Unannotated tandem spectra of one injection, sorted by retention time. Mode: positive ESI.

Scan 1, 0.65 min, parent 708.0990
[{98.9757, 5} / {219.9918, 16} / {238.0025, 30} / {262.0025, 22} / {280.0130, 36} / {298.0238, 9} / {322.0232, 4} / {337.0130, 4} / {363.0280, 3} / {365.0079, 17} / {381.0397, 10} / {383.0189, 100} / {401.0291, 17} / {425.0294, 87} / {443.0401, 17} / {485.0506, 24}]

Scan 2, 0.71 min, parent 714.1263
[{120.0812, 30} / {166.0865, 45} / {184.0371, 45} / {188.0683, 10} / {207.9982, 27} / {228.0264, 8} / {246.0374, 96} / {263.9939, 91} / {265.9731, 4} / {268.0196, 43} / {307.9835, 12} / {325.9944, 100} / {471.0620, 4}]

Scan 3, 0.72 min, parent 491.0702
[{120.0811, 29} / {162.0550, 6} / {166.0865, 19} / {184.0371, 26} / {207.9983, 100} / {228.0271, 4} / {240.0446, 5} / {246.0374, 10} / {263.9938, 42} / {268.0194, 86} / {307.9835, 4} / {325.9942, 20}]

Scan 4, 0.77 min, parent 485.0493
[{98.9758, 8} / {116.9862, 4} / {120.0811, 3} / {166.0864, 4} / {219.9917, 28} / {236.0226, 4} / {238.0023, 51} / {256.0131, 5} / {262.0022, 21} / {280.0128, 34} / {298.0232, 7} / {298.0896, 6} / {337.0132, 6} / {363.0296, 3} / {365.0075, 18} / {381.0396, 10} / {383.0187, 100} / {401.0293, 14} / {425.0292, 33} / {443.0402, 7}]

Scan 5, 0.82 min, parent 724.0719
[{207.9692, 4} / {233.9852, 5} / {235.9641, 12} / {249.9796, 12} / {253.9751, 3} / {275.9958, 8} / {277.9748, 100} / {294.0058, 8} / {295.9854, 16} / {337.9958, 20} / {351.0062, 6} / {352.9859, 10} / {379.0012, 23} / {380.9807, 30} / {397.0128, 12} / {398.9893, 3} / {422.9913, 3} / {439.0228, 5} / {441.0020, 41} / {501.0227, 5}]

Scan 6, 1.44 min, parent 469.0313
[{217.9900, 21} / {219.9692, 25} / {230.0429, 11} / {236.0008, 4} / {237.9791, 6} / {251.9965, 4} / {260.0004, 8} / {261.9797, 100} / {262.1061, 4} / {273.0838, 4} / {278.0106, 7} / {279.9897, 16} / {320.9956, 9} / {321.9989, 7} / {365.0218, 17} / {367.0009, 15} / {409.0126, 5}]

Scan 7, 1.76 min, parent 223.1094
[{81.0708, 3} / {84.0813, 4} / {93.0705, 3} / {95.0862, 4} / {120.0811, 100} / {121.0654, 4} / {166.0865, 58} / {176.9915, 6} / {177.1026, 20} / {182.0789, 8} / {195.0002, 24} / {205.0983, 8} / {205.1228, 3} / {213.0105, 7} / {223.1100, 19}]

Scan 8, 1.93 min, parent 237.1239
[{82.0658, 3} / {84.0815, 12} / {90.9771, 3} / {94.0658, 7} / {120.0813, 14} / {123.0556, 5} / {144.0657, 4} / {148.1122, 77} / {153.0409, 5} / {158.0966, 14} / {160.0994, 2} / {163.1231, 4} / {166.0862, 13} / {175.1232, 80} / {176.1072, 6} / {191.1186, 3} / {192.0677, 3} / {205.0959, 3} / {219.1137, 7} / {237.1221, 100}]

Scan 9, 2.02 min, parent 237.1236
[{82.0659, 4} / {84.0814, 13} / {94.0658, 10} / {120.0812, 13} / {144.0657, 3} / {148.1122, 89} / {158.0966, 18} / {163.1233, 4} / {166.0865, 9} / {175.1232, 100} / {176.1072, 8} / {219.1139, 7} / {237.1216, 99}]

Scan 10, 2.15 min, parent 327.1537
[{84.0814, 7} / {110.0715, 3} / {116.0710, 3} / {130.0866, 2} / {154.0840, 14} / {168.0633, 7} / {170.0425, 25} / {211.1050, 4} / {214.0687, 76} / {217.0064, 2} / {255.1331, 3} / {283.1267, 17} / {309.1398, 3} / {327.1511, 100}]

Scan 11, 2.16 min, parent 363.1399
[{84.0814, 8} / {86.0355, 77} / {86.0971, 3} / {110.0718, 3} / {156.0768, 3} / {260.1027, 14} / {278.1136, 100} / {304.0928, 48}]

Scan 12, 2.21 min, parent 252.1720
[{84.0814, 4} / {136.0621, 3} / {161.1071, 3} / {162.0780, 3} / {187.1230, 5} / {188.0709, 5} / {189.1389, 4} / {192.0880, 7} / {204.1260, 7} / {205.1339, 5} / {206.1033, 4} / {217.1341, 13} / {234.0785, 3} / {234.1123, 4} / {234.1465, 4} / {235.1443, 100}]

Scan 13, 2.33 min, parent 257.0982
[{84.0815, 5} / {86.0972, 3} / {100.0762, 3} / {133.0321, 21} / {145.0762, 6} / {152.0707, 4} / {191.0812, 4} / {193.0796, 17} / {229.1548, 5} / {239.0851, 100} / {239.1384, 4} / {240.1961, 3} / {257.0988, 91}]

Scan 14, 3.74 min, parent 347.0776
[{231.0992, 3} / {247.0942, 11} / {249.1099, 100} / {265.1047, 17} / {289.1622, 9} / {311.0561, 4} / {347.0771, 3}]

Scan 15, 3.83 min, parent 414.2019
[{84.0806, 3} / {116.0709, 5} / {138.0915, 7} / {158.1177, 6} / {188.0684, 24} / {221.1264, 4} / {223.1055, 25} / {260.0921, 7} / {267.1319, 10} / {273.1235, 17} / {277.1183, 5} / {298.1766, 3} / {301.1523, 100} / {370.1740, 70} / {414.2016, 94}]

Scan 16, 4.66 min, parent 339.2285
[{80.0502, 3} / {84.0814, 18} / {130.0865, 7} / {134.0968, 3} / {136.0759, 4} / {164.0707, 28} / {165.0912, 3} / {182.0813, 20} / {192.1385, 5} / {210.1489, 8} / {258.1852, 10} / {275.2121, 10} / {276.1959, 64} / {303.1973, 2} / {321.2176, 20} / {339.2245, 100}]

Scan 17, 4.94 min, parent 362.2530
[{81.0705, 35} / {93.0704, 18} / {95.0860, 21} / {97.0653, 35} / {99.0809, 17} / {107.0859, 22} / {109.0652, 17} / {109.1016, 17} / {119.0858, 18} / {121.1015, 21} / {125.0963, 17} / {137.0962, 45} / {147.1169, 18} / {173.1176, 28} / {195.1380, 23} / {213.1482, 16} / {251.1642, 28} / {273.1849, 40} / {280.2271, 17} / {291.1953, 100} / {309.2058, 56} / {344.2434, 47}]

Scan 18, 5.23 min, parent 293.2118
[{79.0549, 18} / {81.0705, 39} / {91.0549, 21} / {93.0704, 30} / {95.0497, 36} / {95.0861, 69} / {105.0704, 24} / {107.0860, 30} / {109.0653, 21} / {109.1016, 33} / {119.0859, 32} / {121.1014, 17} / {133.1013, 23} / {137.0963, 25} / {145.1013, 20} / {149.0963, 18} / {151.1119, 84} / {163.1118, 19} / {168.1021, 37} / {257.1899, 18} / {275.2003, 81} / {293.2144, 100}]

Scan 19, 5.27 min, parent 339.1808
[{81.0705, 11} / {93.0704, 7} / {95.0497, 10} / {95.0861, 12} / {105.0703, 5} / {107.0860, 9} / {109.1019, 7} / {119.0859, 5} / {121.1015, 8} / {123.0808, 5} / {123.1172, 5} / {125.0962, 5} / {135.1168, 5} / {163.1121, 6} / {298.1708, 6} / {303.1613, 7} / {303.1980, 4} / {303.2376, 5} / {321.1687, 14} / {321.2166, 7} / {321.2519, 9} / {339.1779, 100}]

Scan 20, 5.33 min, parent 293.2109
[{79.0549, 17} / {81.0706, 27} / {93.0705, 23} / {95.0497, 36} / {95.0861, 32} / {97.0654, 17} / {99.0810, 14} / {105.0704, 15} / {107.0860, 21} / {109.1016, 17} / {119.0859, 22} / {121.1015, 14} / {133.1014, 19} / {137.0963, 23} / {145.1013, 16} / {147.1168, 14} / {149.0963, 18} / {151.1119, 100} / {163.1118, 23} / {177.1276, 17} / {223.1332, 15} / {275.2005, 70}]

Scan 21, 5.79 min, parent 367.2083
[{81.0706, 2} / {95.0860, 2} / {107.0860, 2} / {210.1362, 3} / {211.1121, 3} / {212.1152, 8} / {250.1672, 4} / {257.1899, 2} / {267.1747, 4} / {268.1780, 47} / {285.1846, 5} / {286.1885, 13} / {296.1731, 2} / {303.1944, 3} / {313.1810, 2} / {314.1834, 9} / {331.1912, 3} / {332.1941, 27} / {349.2021, 4} / {367.2099, 100}]

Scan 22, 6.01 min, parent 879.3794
[{117.0340, 3} / {145.0286, 22} / {177.0549, 100} / {201.0545, 4} / {248.1285, 6} / {256.0606, 3} / {291.0652, 8} / {323.0916, 43} / {411.1920, 12} / {422.1604, 9} / {439.1869, 37} / {587.2401, 8} / {615.2339, 24}]

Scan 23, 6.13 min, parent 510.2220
[{81.0704, 2} / {95.0860, 2} / {136.0757, 3} / {173.1178, 2} / {184.0736, 3} / {188.0684, 11} / {204.0627, 2} / {206.0788, 3} / {250.0686, 4} / {276.1941, 3} / {277.1964, 6} / {301.1519, 2} / {319.1271, 12} / {340.2297, 3} / {345.1402, 2} / {363.1530, 19} / {412.2542, 23} / {430.2649, 13} / {436.1816, 4} / {448.2209, 3} / {466.1943, 56} / {510.2201, 100}]

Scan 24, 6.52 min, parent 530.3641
[{81.0705, 2} / {95.0859, 3} / {110.0718, 46} / {139.1118, 4} / {156.0770, 74} / {166.1228, 3} / {173.1177, 3} / {184.1332, 12} / {202.1441, 19} / {236.1488, 2} / {281.2108, 2} / {321.2574, 4} / {322.2384, 6} / {339.2691, 2} / {340.2483, 6} / {358.2619, 3} / {448.3343, 4} / {466.3460, 3} / {494.3387, 27} / {512.3506, 47} / {530.3635, 100}]

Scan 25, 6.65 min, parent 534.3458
[{326.2115, 6} / {344.2222, 23} / {362.2327, 100} / {447.2421, 6} / {465.2528, 7} / {534.3425, 20}]

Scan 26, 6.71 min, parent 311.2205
[{79.0548, 12} / {81.0705, 30} / {83.0861, 12} / {93.0704, 20} / {95.0861, 25} / {97.0653, 12} / {99.0811, 16} / {105.0702, 14} / {107.0860, 26} / {109.1016, 20} / {119.0858, 15} / {121.1013, 14} / {125.0965, 27} / {133.1013, 19} / {135.1170, 12} / {139.1120, 15} / {145.1015, 12} / {163.1118, 14} / {177.1276, 12} / {275.2003, 56} / {293.2106, 59} / {311.2176, 100}]

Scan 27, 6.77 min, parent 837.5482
[{429.2615, 100} / {430.2646, 19} / {431.2762, 68} / {447.2716, 7}]

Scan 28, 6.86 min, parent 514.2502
[{131.0704, 3} / {154.0840, 18} / {156.0782, 3} / {176.0920, 4} / {200.0683, 29} / {226.0840, 11} / {242.0790, 5} / {244.0947, 5} / {267.1464, 3} / {283.1417, 26} / {293.2111, 2} / {311.1368, 5} / {313.1523, 58} / {324.2177, 3} / {339.1318, 14} / {355.1629, 5} / {357.1414, 8} / {357.1795, 14} / {401.1686, 11} / {470.2263, 20} / {473.2653, 2} / {514.2523, 100}]

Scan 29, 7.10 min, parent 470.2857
[{140.0685, 13} / {257.1904, 3} / {429.2614, 85} / {470.2843, 100}]

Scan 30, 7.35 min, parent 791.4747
[{301.2139, 100} / {319.2246, 31} / {383.1866, 4} / {431.2771, 27}]

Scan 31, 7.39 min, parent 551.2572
[{453.2980, 100} / {471.3087, 92}]

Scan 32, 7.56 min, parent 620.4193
[{230.0425, 20} / {290.2118, 4} / {308.2225, 10} / {412.2825, 4} / {426.3000, 7} / {430.2952, 21} / {444.3109, 26} / {448.3061, 72} / {462.3216, 100} / {620.4155, 48}]

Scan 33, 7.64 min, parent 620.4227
[{290.2115, 6} / {308.2221, 20} / {430.2955, 7} / {444.3113, 14} / {448.3061, 23} / {462.3217, 100} / {620.4250, 26}]

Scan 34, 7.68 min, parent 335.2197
[{81.0706, 5} / {93.0705, 6} / {95.0861, 8} / {107.0861, 4} / {109.1014, 6} / {121.1015, 5} / {133.1014, 6} / {135.1174, 4} / {145.1014, 5} / {147.1170, 11} / {149.1327, 6} / {159.1171, 4} / {193.1227, 8} / {197.1321, 4} / {213.1638, 5} / {229.1954, 5} / {253.1953, 16} / {271.2058, 24} / {289.2163, 43} / {299.2010, 13} / {317.2100, 11} / {335.2194, 100}]

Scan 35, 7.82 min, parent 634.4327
[{426.3006, 5} / {444.3110, 28} / {462.3216, 100} / {634.4337, 31}]

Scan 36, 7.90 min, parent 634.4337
[{444.3109, 16} / {462.3214, 100} / {634.4329, 17}]

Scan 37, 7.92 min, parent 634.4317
[{444.3109, 15} / {462.3215, 100} / {634.4330, 17}]

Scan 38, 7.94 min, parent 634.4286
[{444.3109, 14} / {462.3215, 100} / {634.4337, 18}]

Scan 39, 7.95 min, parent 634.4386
[{444.3110, 15} / {462.3216, 100} / {634.4340, 18}]

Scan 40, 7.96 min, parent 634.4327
[{444.3109, 14} / {462.3215, 100} / {634.4348, 18}]

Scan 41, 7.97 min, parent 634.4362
[{444.3109, 17} / {462.3216, 100} / {634.4366, 24}]

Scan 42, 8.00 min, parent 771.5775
[{95.0860, 3} / {121.1015, 4} / {135.1169, 5} / {147.1169, 4} / {149.1325, 4} / {161.1325, 4} / {163.1481, 4} / {175.1483, 4} / {215.1795, 5} / {233.1537, 4} / {247.1691, 4} / {261.1850, 4} / {283.2418, 7} / {307.2420, 8} / {325.2526, 24} / {339.2686, 3} / {343.2632, 100} / {357.2789, 20} / {361.2736, 12}]

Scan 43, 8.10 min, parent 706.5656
[{95.0861, 3} / {280.2636, 11} / {298.2740, 13} / {316.2848, 100}]

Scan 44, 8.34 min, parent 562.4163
[{372.2899, 11} / {390.3004, 100} / {444.3108, 6} / {462.3217, 26} / {562.4094, 16}]

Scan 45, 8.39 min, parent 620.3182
[{230.0425, 100} / {413.2663, 26} / {448.3419, 5} / {620.3193, 90}]

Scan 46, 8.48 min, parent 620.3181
[{230.0425, 100} / {413.2662, 29} / {448.3417, 10} / {620.3189, 92}]

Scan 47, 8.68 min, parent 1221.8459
[{435.2484, 12} / {436.2520, 11} / {437.2638, 100} / {438.2670, 6} / {829.5562, 17}]

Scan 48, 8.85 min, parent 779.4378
[{277.0895, 38} / {525.3403, 18} / {779.4399, 100}]

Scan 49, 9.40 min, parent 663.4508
[{229.1549, 4} / {343.2222, 100} / {365.2063, 4} / {622.3955, 19} / {645.4376, 5} / {663.4500, 63}]

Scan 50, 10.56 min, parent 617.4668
[{319.2245, 21} / {321.2401, 12} / {337.1991, 2} / {339.1785, 1} / {581.4591, 1} / {599.4702, 4} / {617.4685, 100}]

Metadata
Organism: Mus musculus
Acquired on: Q Exactive
Preparation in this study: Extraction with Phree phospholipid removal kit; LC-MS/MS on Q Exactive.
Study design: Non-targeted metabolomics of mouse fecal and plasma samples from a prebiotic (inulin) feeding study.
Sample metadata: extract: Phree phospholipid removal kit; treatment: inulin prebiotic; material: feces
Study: Plasma and Fecal Samples
Accession: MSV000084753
